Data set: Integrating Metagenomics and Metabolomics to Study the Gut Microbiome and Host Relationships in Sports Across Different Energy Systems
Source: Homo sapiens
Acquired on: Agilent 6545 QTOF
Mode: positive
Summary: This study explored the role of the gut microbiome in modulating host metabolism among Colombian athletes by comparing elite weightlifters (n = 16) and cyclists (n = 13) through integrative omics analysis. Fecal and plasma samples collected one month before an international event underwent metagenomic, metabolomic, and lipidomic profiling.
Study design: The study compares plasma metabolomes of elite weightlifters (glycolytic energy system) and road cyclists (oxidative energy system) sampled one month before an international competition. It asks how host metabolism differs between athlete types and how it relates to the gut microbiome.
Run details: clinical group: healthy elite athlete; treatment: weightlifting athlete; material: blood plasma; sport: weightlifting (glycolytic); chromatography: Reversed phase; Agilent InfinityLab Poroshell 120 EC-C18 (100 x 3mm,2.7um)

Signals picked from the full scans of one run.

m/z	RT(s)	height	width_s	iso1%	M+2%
854.463	900	3.2e3	58	-	-
776.571	900	3.0e3	54	-	-
909.512	900	2.6e3	85	86	-
772.516	900	2.1e3	6	-	-
445.368	900	2.0e3	53	-	-
858.495	900	2.0e3	61	-	-
485.350	900	1.7e3	5	-	-
230.248	900	1.7e3	14	-	-
848.655	900	1.6e3	6	-	-
74.938	900	1.6e3	8	-	-
878.468	900	1.4e3	7	-	-
645.498	901	4.4e3	6	-	-
597.511	901	2.8e3	28	-	-
789.670	901	1.8e3	19	-	-
864.505	901	1.7e3	11	-	-
501.395	902	3.9e3	10	-	-
678.504	902	2.3e3	10	-	-
184.086	902	2.2e3	9	-	-
890.520	902	2.1e3	12	-	-
755.608	902	2.0e3	10	-	-
861.500	902	1.8e3	20	-	-
408.333	903	6.4e3	5	-	-
363.311	903	2.9e3	5	-	-
717.587	903	2.9e3	25	-	-
773.644	903	2.4e3	16	-	-
114.092	903	2.1e3	10	-	-
753.566	903	2.0e3	8	-	-
848.634	903	1.8e3	9	-	-
491.372	904	8.0e3	9	26	-
137.133	904	5.9e3	5	-	-
85.101	904	4.9e3	4	-	-
487.341	904	4.5e3	8	-	-
519.405	904	4.2e3	15	-	-
485.324	904	3.7e3	6	-	-
403.359	904	3.6e3	13	-	-
541.388	904	3.5e3	7	-	-
507.272	904	3.3e3	7	-	-
453.359	904	3.2e3	15	-	-
493.352	904	2.9e3	5	-	-
441.298	904	2.9e3	19	-	-
389.342	904	2.8e3	5	-	-
664.457	904	1.9e3	27	-	-
573.449	904	1.6e3	15	-	-
331.285	905	9.0e3	5	-	-
123.117	905	7.9e3	6	-	-
71.086	905	7.6e3	7	-	-
57.070	905	7.6e3	5	-	-
97.101	905	7.4e3	6	-	-
467.374	905	7.2e3	10	40	-
83.086	905	7.2e3	4	-	-
81.070	905	6.9e3	4	-	-
221.227	905	5.6e3	4	-	-
485.384	905	4.6e3	8	-	-
406.330	905	4.5e3	8	44	-
69.070	905	4.4e3	6	-	-
493.389	905	4.0e3	9	-	-
461.324	905	3.7e3	6	-	-
125.132	905	3.6e3	6	-	-
277.217	905	3.2e3	13	-	-
517.387	905	3.1e3	7	-	-
119.086	905	3.0e3	40	-	-
464.345	905	2.8e3	9	-	-
520.408	905	2.6e3	15	-	-
339.272	905	2.5e3	5	-	-
477.393	905	2.4e3	21	-	-
67.054	905	2.4e3	7	-	-
151.149	905	2.4e3	4	-	-
561.488	905	2.3e3	71	-	-
150.027	905	2.2e3	19	-	-
575.392	905	2.2e3	29	-	-
599.466	905	2.0e3	9	-	-
463.377	905	1.9e3	9	-	-
716.522	905	1.8e3	7	-	-
560.402	905	1.8e3	17	-	-
520.437	905	1.4e3	15	-	-
477.355	906	7.7e3	5	-	-
533.382	906	6.1e3	5	-	-
515.371	906	5.4e3	6	-	-
455.375	906	5.3e3	6	-	-
111.117	906	4.6e3	8	-	-
419.352	906	4.2e3	8	-	-
437.363	906	4.0e3	6	-	-
578.419	906	3.5e3	6	-	-
405.374	906	2.8e3	21	-	-
543.402	906	2.8e3	8	-	-
545.389	906	2.5e3	5	-	-
402.358	906	2.5e3	43	-	-
633.470	906	2.4e3	15	-	-
133.101	906	2.4e3	22	-	-
295.227	906	2.3e3	6	-	-
579.424	906	2.2e3	6	-	-
161.133	906	2.1e3	5	-	-
399.252	906	2.0e3	91	-	-
591.459	906	1.9e3	34	-	-
801.677	906	1.9e3	9	-	-
600.472	906	1.7e3	14	-	-
629.506	906	1.7e3	9	-	-
774.566	907	8.9e3	50	-	-
473.324	907	7.7e3	4	-	-
279.232	907	6.4e3	33	27	-
635.481	907	4.7e3	6	-	-
431.353	907	3.2e3	10	-	-
823.536	907	3.0e3	46	-	-
563.427	907	2.5e3	29	-	-
720.587	907	2.3e3	11	-	-
433.332	907	2.3e3	5	-	-
298.365	907	2.1e3	8	-	-
593.476	907	1.8e3	11	-	-
469.389	907	1.7e3	6	-	-
776.607	907	1.6e3	15	-	-
748.586	907	1.5e3	8	-	-
149.132	907	1.4e3	8	-	-
449.363	908	7.7e3	9	32	-
764.559	908	7.5e3	31	57	-
263.238	908	6.9e3	5	-	-
770.512	908	5.6e3	8	62	-
846.540	908	5.6e3	28	53	-
814.572	908	5.1e3	7	43	-
753.584	908	4.8e3	17	-	-
802.538	908	4.4e3	44	-	-
835.662	908	4.4e3	22	-	-
825.556	908	4.4e3	39	59	-
475.378	908	3.3e3	11	-	-
299.258	908	2.9e3	7	-	-
253.253	908	2.8e3	8	-	-
779.576	908	2.5e3	5	-	-
577.482	908	2.3e3	50	-	-
705.526	908	2.2e3	23	-	-
846.599	908	2.1e3	55	-	-
163.148	908	2.0e3	4	-	-
149.036	908	1.9e3	20	-	-
559.472	908	1.8e3	22	-	-
872.548	908	1.8e3	18	-	-
463.340	909	8.5e3	11	-	-
718.577	909	5.6e3	146	-	-
337.201	909	5.3e3	5	-	-
147.081	909	4.2e3	8	-	-
552.484	909	3.8e3	14	-	-
559.398	909	3.8e3	19	-	-
823.521	909	3.3e3	22	-	-
776.521	909	3.1e3	11	-	-
822.599	909	3.1e3	7	-	-
579.499	909	2.6e3	34	-	-
465.357	909	2.6e3	19	-	-
794.516	909	2.5e3	12	-	-
779.603	909	2.4e3	39	-	-
802.572	909	2.1e3	7	-	-
860.614	909	1.9e3	10	-	-
850.665	909	1.9e3	41	-	-
791.621	909	1.8e3	12	-	-
451.377	909	1.7e3	8	-	-
817.642	909	1.7e3	11	-	-
752.588	909	1.5e3	8	-	-
537.414	910	7.2e3	5	-	-
798.613	910	4.5e3	17	-	-
433.368	910	3.0e3	11	-	-
121.028	910	2.6e3	30	-	-
799.631	910	2.4e3	8	-	-
338.377	910	2.1e3	81	-	-
700.528	910	1.9e3	40	-	-
840.641	910	1.4e3	5	-	-
508.458	911	3.8e3	11	38	-
425.363	911	2.2e3	27	-	-
764.604	911	2.1e3	9	-	-
825.656	911	1.5e3	4	-	-
354.337	912	4.8e3	5	-	-
184.089	912	3.9e3	7	-	-
319.299	912	2.6e3	12	-	-
87.936	912	1.7e3	5	-	-
910.514	912	1.7e3	25	-	-
931.497	912	1.7e3	7	-	-
420.320	912	1.6e3	18	-	-
441.320	912	1.4e3	32	-	-
716.558	913	4.7e3	22	-	-
898.462	913	1.5e3	5	-	-
887.512	913	1.3e3	11	-	-
615.458	914	2.9e3	8	-	-
827.488	914	2.8e3	35	-	-
62.929	914	2.5e3	92	-	-
628.376	914	2.2e3	77	-	-
775.631	914	1.8e3	8	-	-
393.320	914	1.5e3	11	-	-
283.176	914	1.5e3	6	-	-
340.394	914	1.5e3	9	-	-
805.502	915	3.5e3	38	-	-
224.128	915	2.0e3	26	-	-
129.018	915	2.0e3	10	-	-
195.122	915	1.9e3	28	-	-
771.028	915	1.9e3	20	-	-
355.070	915	1.8e3	11	-	-
496.341	915	1.7e3	24	-	-
920.459	915	1.7e3	11	-	-
485.355	915	1.3e3	9	-	-
464.431	916	2.3e3	13	-	-
575.466	916	2.2e3	11	-	-
557.456	916	1.4e3	5	-	-
561.413	917	4.8e3	11	44	-
539.431	917	4.4e3	6	-	-
672.528	917	3.9e3	6	41	-
886.514	917	2.2e3	63	-	-
